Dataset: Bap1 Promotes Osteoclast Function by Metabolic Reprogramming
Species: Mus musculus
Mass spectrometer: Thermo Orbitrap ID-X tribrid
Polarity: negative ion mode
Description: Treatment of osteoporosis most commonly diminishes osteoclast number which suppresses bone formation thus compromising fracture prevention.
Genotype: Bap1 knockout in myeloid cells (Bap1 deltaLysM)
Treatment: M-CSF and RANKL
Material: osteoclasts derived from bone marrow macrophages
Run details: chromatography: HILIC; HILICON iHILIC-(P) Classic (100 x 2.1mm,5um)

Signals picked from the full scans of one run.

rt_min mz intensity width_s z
7.42 94.981 2.8e5 11 -
7.42 96.970 1.1e5 13 -
7.48 362.050 9.1e5 9 1
7.48 173.009 2.2e5 8 1
7.48 274.141 4.6e4 9 1
7.61 116.928 3.9e4 34 -
7.64 94.981 2.8e5 10 -
7.64 259.023 8.5e4 10 1
7.67 313.004 8.5e4 11 1
7.67 402.995 5.0e4 10 -
7.67 165.040 4.4e4 11 1
7.70 88.988 3.3e5 10 1
7.73 88.988 3.1e5 11 1
7.80 94.981 2.6e5 10 -
7.80 91.022 1.1e5 10 -
7.80 96.970 6.6e4 8 -
7.83 96.960 4.9e5 8 -
7.89 96.960 1.0e6 10 -
7.89 98.956 4.8e4 11 -
7.96 742.068 8.8e4 8 1
7.99 96.970 5.2e4 60 -
8.08 247.057 5.4e4 9 1
8.08 289.068 3.7e4 9 1
8.11 611.144 3.6e6 9 1
8.11 305.069 1.2e6 9 2
8.11 255.233 2.4e5 24 1
8.11 91.022 1.4e5 39 -
8.11 283.264 9.9e4 22 1
8.11 306.067 9.4e4 7 2
8.11 67.906 7.9e4 7 -
8.11 67.905 7.9e4 7 -
8.11 633.127 6.7e4 7 1
8.11 112.986 4.5e4 45 1
8.14 67.905 5.5e4 13 -
8.14 128.035 4.0e4 131 -
8.20 354.061 1.7e5 7 1
8.29 191.020 1.5e6 8 1
8.29 174.957 4.8e5 13 -
8.29 156.946 3.4e5 13 -
8.29 94.981 1.9e5 8 -
8.39 111.009 8.9e4 10 1
8.42 156.946 4.6e5 8 -
8.55 174.957 7.4e5 46 -
8.55 156.946 5.0e5 13 -
8.58 196.939 3.8e4 19 -
8.61 94.981 2.1e5 11 -
8.64 234.924 4.3e4 15 -
8.74 350.921 5.7e4 67 1
8.86 94.981 2.0e5 6 -
8.99 579.028 1.7e5 11 1
9.18 91.022 1.1e5 13 -
9.25 94.981 2.1e5 19 -
9.38 94.981 2.2e5 11 -
9.38 234.924 5.5e4 106 -
9.60 174.957 4.9e5 8 -
9.63 94.981 2.1e5 19 -
9.63 255.233 1.6e5 17 -
9.73 196.939 4.7e4 77 -
9.82 91.022 1.2e5 10 -
9.85 174.957 5.0e5 17 -
9.85 156.946 3.4e5 35 -
9.85 255.233 1.6e5 25 -
10.01 174.957 4.9e5 10 -
10.01 196.939 4.4e4 23 -
10.08 94.981 1.8e5 8 -
10.14 174.957 4.7e5 15 -
10.14 255.233 1.5e5 17 -
10.18 238.891 4.4e4 17 -
10.24 118.942 8.7e4 12 -
10.27 238.892 6.7e5 12 1
10.30 94.981 1.8e5 15 -
10.30 118.942 8.6e4 8 -
10.40 174.957 4.4e5 42 -
10.56 94.981 2.1e5 19 -
10.72 173.104 1.1e5 15 1
10.75 131.083 4.0e4 10 1
10.98 94.981 2.1e5 23 -
10.98 255.233 1.6e5 13 -
10.98 91.022 1.3e5 96 -
10.98 196.939 4.4e4 42 -
11.14 174.957 4.0e5 8 -
11.14 156.946 2.9e5 17 -
11.20 91.022 1.3e5 14 -
11.40 156.946 2.8e5 14 -
11.40 196.939 4.8e4 25 -
11.43 112.986 4.1e4 86 -
11.46 91.022 1.4e5 17 -
11.59 255.233 1.5e5 31 -
11.59 144.975 7.4e4 8 -
11.62 94.981 2.0e5 27 -
11.69 196.939 8.4e4 17 -
11.72 100.986 4.9e5 6 -
11.75 100.986 7.1e5 9 -
11.75 166.957 6.4e5 6 -
11.75 228.932 4.7e5 6 -
11.75 188.939 4.7e5 6 -
11.75 162.960 3.4e5 6 -
11.75 164.978 2.5e5 6 -
11.75 204.971 2.1e5 6 -
11.81 100.986 1.1e6 7 -
